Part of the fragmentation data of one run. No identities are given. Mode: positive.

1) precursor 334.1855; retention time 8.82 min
97.077   367
99.110   261
101.058   248
109.099   172
113.097   254
115.082   271
123.068   141
141.130   152
157.080   153
167.056   224
169.169   379
171.167   257
204.146   207
215.169   279
274.131   190
299.114   180
316.284   996
317.237   999

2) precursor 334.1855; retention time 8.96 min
97.114   481
99.126   167
101.090   328
109.143   149
111.107   144
113.113   203
115.136   298
123.110   154
157.188   181
167.091   134
169.108   262
171.111   275
215.210   149
274.167   187
299.212   210
306.292   153
316.293   537
317.169   999

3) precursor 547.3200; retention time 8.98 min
417.309   181
433.406   54
443.309   69
447.355   80
459.346   104
471.372   47
487.375   571
488.347   196
489.412   102
493.445   56
501.470   64
503.346   54
511.577   94
512.394   84
528.541   190
529.437   999
530.391   370
538.488   84

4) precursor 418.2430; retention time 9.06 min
123.098   56
127.148   56
275.184   133
293.199   56
305.322   61
307.384   51
331.301   82
359.233   134
361.298   80
363.333   179
373.279   80
375.225   78
377.367   52
383.337   150
384.330   53
391.445   57
401.296   999
402.221   244

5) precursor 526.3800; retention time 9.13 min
104.107   417
105.110   129
184.073   999
185.077   375
186.078   238
507.365   27
508.367   119
526.377   275

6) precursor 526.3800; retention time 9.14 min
184.074   284
185.093   109
186.079   55
506.433   40
507.443   635
508.425   999

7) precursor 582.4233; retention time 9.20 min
283.243   204
284.131   24
309.256   25
451.359   32
452.299   33
494.297   33
522.307   57
523.487   46
524.410   867
525.593   61
526.329   169
527.145   26
546.479   39
547.426   62
555.619   22
563.413   35
564.572   233
565.443   999

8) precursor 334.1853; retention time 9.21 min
97.082   307
99.096   173
101.084   338
111.128   190
113.106   218
115.085   169
123.156   176
149.158   199
157.136   240
167.125   101
169.128   183
171.166   297
215.190   146
274.218   96
298.347   83
299.219   111
316.184   593
317.202   999

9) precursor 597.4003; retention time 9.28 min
219.198   999
524.154   48
579.686   71
580.426   150

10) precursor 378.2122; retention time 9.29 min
95.075   138
97.053   396
99.060   480
101.128   168
113.097   443
115.088   399
123.085   311
137.090   167
141.008   198
157.071   343
248.143   318
315.255   136
318.048   162
319.255   171
343.267   176
359.252   204
360.274   904
361.201   999

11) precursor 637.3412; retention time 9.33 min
165.031   139
229.098   25
239.083   28
241.062   70
297.125   114
353.187   999
393.086   36
525.155   45
525.222   234
581.201   74
581.283   958
637.342   988

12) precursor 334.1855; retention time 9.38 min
97.076   450
99.040   179
101.098   250
109.010   260
111.080   110
113.125   260
123.166   149
141.185   156
149.045   179
155.120   100
157.094   173
169.056   222
171.199   329
215.128   228
276.123   102
299.219   145
316.233   634
317.151   999

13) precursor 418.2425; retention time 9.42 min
123.106   69
181.055   180
239.282   60
289.151   55
293.215   52
305.249   67
307.288   54
331.292   64
359.173   130
361.329   81
363.193   177
373.338   65
375.279   68
377.107   89
383.208   69
384.349   48
401.251   999
402.248   266

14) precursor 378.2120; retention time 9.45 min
97.115   422
99.009   723
101.112   404
111.066   266
113.017   526
115.135   385
139.180   120
141.126   292
142.047   242
157.134   533
159.156   152
171.171   155
248.063   431
318.200   215
343.231   210
359.380   168
360.234   999
361.242   932

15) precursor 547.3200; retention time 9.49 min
309.310   64
417.340   102
419.322   55
433.330   73
447.337   69
459.293   120
473.350   56
485.478   81
487.292   370
488.408   120
489.315   108
501.577   74
503.479   55
511.613   133
512.376   148
528.586   229
529.471   999
530.373   368

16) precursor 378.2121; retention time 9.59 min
95.077   113
97.132   417
99.043   447
101.088   238
111.095   226
113.061   294
115.150   450
123.127   145
141.059   334
157.140   344
248.188   277
301.270   123
318.364   117
332.237   111
343.197   141
359.283   105
360.314   999
361.202   733

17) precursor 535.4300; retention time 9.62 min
143.076   44
237.140   32
263.186   33
357.365   47
375.367   90
377.325   70
391.323   81
405.311   46
457.450   74
467.404   138
475.263   73
477.317   34
485.440   172
489.481   33
499.480   199
503.449   121
517.431   999
518.351   41

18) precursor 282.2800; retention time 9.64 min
111.152   29
128.110   29
135.112   39
137.133   29
142.145   26
149.146   40
151.145   30
156.181   37
163.166   39
170.187   32
177.206   31
184.228   35
191.214   26
198.219   38
212.253   38
226.247   33
247.256   627
265.257   999

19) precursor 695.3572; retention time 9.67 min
295.199   279
395.377   228
451.124   259
505.351   241
507.407   253
565.346   694
581.318   216
597.497   221
607.429   473
619.426   240
621.409   256
635.435   640
637.451   544
651.458   240
659.402   284
676.776   299
677.413   999
678.390   221

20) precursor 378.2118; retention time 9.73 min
97.058   267
98.976   448
101.124   221
109.132   229
111.102   209
113.047   418
115.120   437
123.135   262
141.042   323
142.129   111
157.040   444
248.218   244
318.317   254
342.340   200
343.278   228
359.379   245
360.356   999
361.188   707

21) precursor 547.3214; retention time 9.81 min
309.363   77
417.210   185
433.384   58
443.266   58
459.328   145
471.328   63
485.398   105
487.285   244
488.384   53
489.361   150
501.508   91
503.425   66
511.424   133
512.385   102
528.750   390
529.466   999
530.382   458
538.894   56

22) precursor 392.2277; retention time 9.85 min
99.054   256
109.141   98
113.104   235
115.127   161
123.125   103
148.986   234
157.081   185
195.232   101
262.223   105
279.210   149
280.165   230
332.264   115
334.186   115
356.316   122
357.139   239
373.373   222
374.285   877
375.167   999

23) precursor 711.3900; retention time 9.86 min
369.182   999
447.169   298
597.271   42
621.310   59
653.336   122

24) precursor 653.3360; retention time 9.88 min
147.117   34
181.026   285
267.151   31
311.141   22
353.187   31
369.182   999
391.107   21
447.169   322
541.165   28
597.276   90
621.310   69
653.337   144

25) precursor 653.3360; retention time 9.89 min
369.187   999
369.836   22
447.212   283
597.292   276
621.362   25

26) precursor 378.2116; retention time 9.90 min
99.133   575
101.093   232
109.111   108
111.109   186
113.141   313
115.076   403
123.081   252
139.094   108
141.142   175
142.135   147
157.154   388
171.191   117
248.208   197
318.247   321
342.360   147
359.284   220
360.335   999
361.215   699

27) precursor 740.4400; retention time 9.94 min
95.021   29
109.889   28
122.081   33
133.086   239
177.110   43
184.073   311
298.989   33
309.278   336
369.182   999
443.190   29
447.168   267
481.843   27
545.220   27
597.288   30
620.486   54
649.788   31
653.335   60
678.058   36

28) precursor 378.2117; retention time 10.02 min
95.048   220
99.086   712
101.097   373
109.061   193
113.126   343
115.097   651
123.116   559
127.059   164
141.141   295
142.075   199
157.116   560
248.190   541
290.180   152
318.294   285
343.193   150
359.308   338
360.356   947
361.189   999

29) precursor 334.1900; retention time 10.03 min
99.054   257
115.138   153
123.106   128
137.145   93
149.065   158
155.025   131
157.082   151
167.169   157
169.111   308
171.079   204
187.139   87
215.236   123
257.229   114
271.207   100
274.246   94
299.268   175
316.275   591
317.182   999

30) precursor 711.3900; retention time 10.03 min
123.042   269
133.086   104
137.058   94
181.083   121
195.099   175
209.080   115
221.116   112
235.130   84
237.109   200
251.126   106
295.152   119
337.163   91
351.177   112
353.157   104
369.182   999
447.170   283
613.409   117
653.331   93

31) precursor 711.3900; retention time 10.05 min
309.193   78
365.217   87
369.241   109
467.211   113
523.335   86
525.351   102
581.268   214
597.355   105
613.509   90
623.387   122
650.675   79
651.380   205
652.532   115
653.408   999
667.292   87
675.435   81
693.522   345
694.502   145

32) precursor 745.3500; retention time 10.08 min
98.873   72
123.041   98
133.086   116
177.113   82
181.083   81
184.073   659
254.902   73
354.694   68
435.918   78
500.475   72
516.207   71
542.627   77
551.035   66
631.232   521
657.304   73
672.862   78
687.295   999
697.787   71

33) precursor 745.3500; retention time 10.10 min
184.070   60
269.185   21
311.228   27
369.332   21
483.224   20
503.340   28
531.390   23
557.269   26
613.372   33
615.378   80
657.461   27
684.486   25
685.534   67
687.336   999
701.207   36
726.728   76
727.609   376
728.626   129

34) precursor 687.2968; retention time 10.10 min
147.117   28
198.992   292
239.047   32
245.094   23
275.023   25
331.086   334
387.148   810
519.109   187
575.172   898
631.235   999
687.297   191

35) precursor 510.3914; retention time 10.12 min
104.097   216
184.075   58
380.136   32
396.227   30
422.385   29
433.376   31
435.255   25
449.242   38
450.311   71
451.281   60
452.258   49
465.426   31
474.352   28
475.304   40
491.511   90
492.469   368
493.396   999
510.386   913

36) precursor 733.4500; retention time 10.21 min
417.208   138
533.160   179
545.371   146
601.337   140
603.341   721
635.415   871
639.572   159
645.528   213
659.355   154
660.397   181
673.376   679
675.381   258
688.343   230
689.269   153
698.560   200
714.810   132
715.560   690
716.531   999

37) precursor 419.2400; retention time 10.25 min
275.229   71
277.237   71
279.301   46
288.960   49
293.321   58
307.213   56
319.277   61
321.346   43
331.349   64
359.305   143
361.328   86
363.239   155
373.324   86
375.244   51
383.460   127
391.315   57
401.288   999
402.203   285

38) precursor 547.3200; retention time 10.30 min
289.189   51
361.201   50
401.333   53
415.298   53
417.259   241
419.070   50
433.290   79
459.309   137
473.342   56
487.320   285
489.400   109
503.427   89
511.268   160
512.378   138
528.651   491
529.488   999
530.384   533
538.617   133

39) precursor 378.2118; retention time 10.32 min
97.128   350
99.063   567
101.090   320
109.122   152
111.109   271
113.149   337
115.061   396
123.118   443
141.126   192
142.161   128
155.169   174
157.116   337
248.203   481
274.269   130
318.245   202
343.074   149
360.288   910
361.225   999

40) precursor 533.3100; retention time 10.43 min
265.300   37
279.214   33
403.246   102
419.287   32
431.452   32
445.309   66
459.342   49
473.398   127
475.388   86
479.468   33
487.376   61
489.325   35
497.473   368
498.344   51
514.876   118
515.520   999
516.362   152
524.952   210

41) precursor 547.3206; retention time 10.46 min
255.137   43
362.352   48
389.308   45
417.216   170
433.217   55
459.358   68
473.351   72
483.250   47
487.321   199
489.233   101
501.517   56
503.381   63
511.530   128
512.388   99
528.680   423
529.504   999
530.359   392
538.443   48

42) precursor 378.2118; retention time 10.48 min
95.102   146
99.040   716
101.039   208
109.087   121
111.078   227
113.053   303
115.127   298
123.127   426
141.097   182
157.098   430
165.143   130
248.166   307
290.322   137
318.219   263
342.222   128
343.198   166
360.264   999
361.205   715

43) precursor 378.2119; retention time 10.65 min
95.110   171
99.038   626
101.082   227
109.125   112
113.042   402
115.147   413
123.089   276
139.068   118
141.178   184
157.156   415
231.210   95
248.173   275
318.242   181
320.314   106
343.248   221
360.300   999
361.304   774
363.333   108

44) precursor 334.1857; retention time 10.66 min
99.103   81
109.145   94
111.098   74
124.951   88
131.111   62
149.087   108
153.144   60
157.188   112
169.146   110
171.103   134
215.159   135
271.172   64
274.242   131
276.283   60
298.255   75
299.266   206
316.252   495
317.282   999

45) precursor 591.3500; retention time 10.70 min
309.338   64
385.337   78
391.283   77
403.350   65
461.249   259
477.323   73
503.334   222
515.354   77
517.364   81
531.281   194
533.349   202
545.449   70
555.393   97
556.333   109
572.570   166
573.483   999
574.421   359
582.535   76

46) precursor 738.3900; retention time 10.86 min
548.256   999
550.468   59
608.446   106
617.480   55
650.575   58
677.632   53
678.529   94
680.359   68
703.471   87
719.650   65
720.586   243
721.539   155

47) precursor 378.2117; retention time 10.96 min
85.103   126
95.129   147
97.130   475
111.124   305
113.130   391
114.997   485
123.132   224
141.131   133
142.181   126
155.159   203
157.150   483
231.149   133
248.195   464
318.207   233
342.120   299
343.228   330
360.340   934
361.234   999

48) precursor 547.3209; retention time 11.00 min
341.164   39
387.154   50
403.140   47
415.193   47
417.206   167
419.283   39
433.363   49
459.371   86
470.403   39
487.287   171
489.307   82
501.355   59
503.315   54
511.410   81
512.248   51
528.616   323
529.470   999
530.400   317

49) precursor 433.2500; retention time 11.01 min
275.170   65
289.211   57
303.198   62
311.358   56
313.370   182
320.979   83
322.910   57
345.275   79
373.123   110
375.076   89
387.247   92
389.209   70
391.180   54
397.259   68
398.224   49
414.310   63
415.321   999
416.230   579

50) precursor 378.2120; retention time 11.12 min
97.115   249
99.047   426
101.136   262
113.124   262
115.027   343
123.141   283
137.126   145
141.053   165
157.116   374
159.129   146
231.074   174
248.194   307
290.291   184
318.283   300
343.257   191
359.405   267
360.311   999
361.212   666

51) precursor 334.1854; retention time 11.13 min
95.118   158
97.124   281
99.083   161
101.133   220
109.128   187
113.135   210
115.060   147
149.192   252
157.177   152
167.164   194
169.111   317
171.209   312
204.232   128
215.187   167
274.313   141
299.257   204
316.239   666
317.276   999

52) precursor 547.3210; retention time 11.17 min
295.232   50
373.173   46
403.279   57
417.285   221
459.372   123
470.397   46
473.317   59
485.529   50
487.229   247
489.469   160
501.550   68
502.873   45
511.469   98
512.423   78
528.743   367
529.491   999
530.327   395
538.664   69

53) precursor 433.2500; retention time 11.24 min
123.118   69
311.385   59
312.276   76
313.319   166
319.232   121
320.927   97
322.942   66
345.230   109
373.307   208
375.324   65
387.291   84
389.395   60
397.427   129
398.248   67
405.345   64
414.315   112
415.300   999
416.241   698

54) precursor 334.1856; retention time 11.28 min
97.123   292
99.076   191
101.086   306
109.043   184
113.081   146
115.121   291
123.097   163
141.149   155
149.109   178
157.148   259
167.162   141
169.088   294
171.116   213
215.174   295
274.168   130
299.221   267
316.204   626
317.130   999

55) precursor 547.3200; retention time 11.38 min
267.192   41
357.103   41
361.257   39
377.327   39
417.271   145
433.234   44
443.382   42
459.326   77
487.213   165
489.256   146
501.463   58
503.326   72
511.502   118
512.296   70
528.596   318
529.481   999
530.439   319
538.505   57

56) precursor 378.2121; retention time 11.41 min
99.069   446
101.076   279
111.106   271
113.121   251
115.128   302
141.153   271
155.192   104
157.111   476
159.162   137
165.197   77
195.194   87
248.058   259
315.295   146
318.365   231
341.982   98
342.994   135
360.223   999
361.202   705

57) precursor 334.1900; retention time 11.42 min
99.092   168
101.046   363
113.058   207
115.055   232
127.140   103
131.019   128
141.093   111
149.083   202
157.128   235
167.021   125
169.157   186
171.096   178
215.172   148
274.136   117
276.159   104
299.188   219
316.210   638
317.170   999

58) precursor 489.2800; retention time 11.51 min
317.119   403
319.265   53
329.285   64
335.158   95
357.049   54
359.271   98
377.095   636
401.247   106
429.283   120
431.255   123
443.229   69
445.323   118
453.245   111
454.253   69
470.553   211
471.369   999
472.275   251
480.796   244

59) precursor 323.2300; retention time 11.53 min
123.041   6
209.078   16
263.126   15
305.173   9
323.225   999

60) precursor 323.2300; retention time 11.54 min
123.096   108
137.154   63
179.198   75
193.145   72
209.124   166
221.186   41
223.125   73
235.175   169
249.249   47
261.214   66
263.108   329
265.191   162
277.234   140
279.133   43
281.230   73
287.156   121
295.141   57
305.200   999

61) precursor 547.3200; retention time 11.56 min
359.171   33
416.340   36
417.288   113
433.305   37
443.345   34
447.329   42
459.311   81
485.357   47
487.246   148
489.232   134
501.313   65
503.390   88
511.370   85
512.304   51
528.578   241
529.483   999
530.355   204
538.257   33

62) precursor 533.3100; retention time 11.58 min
279.280   59
403.339   146
417.301   55
419.278   71
433.241   54
445.354   87
459.324   95
472.680   56
473.312   230
475.326   114
487.508   59
489.150   110
497.341   303
498.354   71
514.442   94
515.433   999
516.333   159
524.816   241

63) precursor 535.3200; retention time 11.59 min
95.085   416
97.065   794
99.044   717
109.101   765
113.059   647
121.102   448
123.041   999
123.081   717
181.085   585
193.083   537
235.132   410
237.110   493
255.118   739
291.157   557
293.135   514
307.152   444
405.223   541
475.270   493

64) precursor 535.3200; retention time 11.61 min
291.191   77
307.192   106
321.280   85
347.277   77
363.192   68
405.246   218
421.358   146
447.413   136
461.368   88
473.384   75
475.219   414
477.376   257
489.367   119
491.403   88
499.413   189
516.534   302
517.402   999
518.246   230

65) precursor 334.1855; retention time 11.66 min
97.057   374
99.060   153
101.117   331
109.088   121
111.124   109
113.101   219
115.145   217
123.150   123
141.109   122
149.107   194
157.148   160
167.136   135
169.167   243
215.195   112
274.179   102
299.242   264
316.219   652
317.173   999

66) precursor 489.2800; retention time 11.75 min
97.065   24
109.101   33
113.059   25
123.041   28
133.086   64
177.111   31
204.981   280
222.991   184
265.002   76
269.134   30
291.125   45
317.106   792
335.116   999
353.126   89
377.127   100
400.984   26
401.317   25
471.420   120

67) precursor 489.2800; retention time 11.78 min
265.044   65
317.127   675
335.109   126
359.254   66
375.406   57
377.120   985
391.253   56
401.067   136
429.095   166
431.087   96
433.284   52
445.245   72
453.387   106
454.311   91
470.743   169
471.450   999
472.320   267
480.815   521

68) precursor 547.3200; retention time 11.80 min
267.210   30
315.238   34
389.332   35
417.278   115
459.373   71
471.385   32
473.331   32
485.464   31
487.266   185
489.359   85
501.383   45
503.303   52
511.515   78
512.317   70
528.562   179
529.506   999
530.385   243
538.597   31

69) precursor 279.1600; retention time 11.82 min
123.076   90
137.101   80
149.104   194
151.092   82
165.214   44
167.018   739
178.983   56
191.097   59
195.128   49
205.112   106
219.170   95
221.212   107
223.069   54
233.162   105
237.207   81
243.150   239
251.104   52
261.151   999

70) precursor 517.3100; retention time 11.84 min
195.131   71
211.091   74
255.095   92
313.236   80
385.135   112
387.250   207
429.333   111
441.311   64
443.307   165
457.216   395
459.292   166
471.390   95
473.407   76
481.499   106
482.343   91
499.288   999
500.245   307
508.931   63

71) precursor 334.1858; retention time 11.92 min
97.133   316
109.138   174
113.067   201
115.074   168
123.105   103
149.175   191
155.138   203
157.153   167
167.131   199
169.136   204
171.076   475
187.197   101
215.211   228
257.150   80
274.296   100
299.176   267
316.246   998
317.185   999

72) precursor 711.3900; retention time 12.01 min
237.185   24
295.186   25
323.224   27
367.293   25
425.143   27
451.299   34
467.235   41
495.237   34
505.153   25
581.358   81
597.479   26
623.437   50
637.371   27
651.424   69
653.418   999
693.494   102
694.465   38
702.780   26

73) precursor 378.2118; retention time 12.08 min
95.090   168
99.013   477
101.126   226
111.083   229
113.029   343
115.080   342
123.058   277
125.107   113
141.005   201
155.059   124
157.128   268
248.203   280
311.239   115
318.193   137
320.255   129
343.224   168
360.195   999
361.174   617

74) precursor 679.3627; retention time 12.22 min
198.115   268
268.990   214
278.311   297
339.161   217
401.276   341
407.199   600
423.363   289
449.166   232
475.495   208
505.588   380
506.743   214
535.352   230
549.330   241
619.670   406
621.375   344
653.225   215
661.671   999
662.513   234

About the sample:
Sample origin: Homo sapiens
Instrument: LTQ Velos ETD
Run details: clinical group: reference population, no known metabolic disease; material: blood plasma; method: LC-MS/MS lipidomics positive mode
Study: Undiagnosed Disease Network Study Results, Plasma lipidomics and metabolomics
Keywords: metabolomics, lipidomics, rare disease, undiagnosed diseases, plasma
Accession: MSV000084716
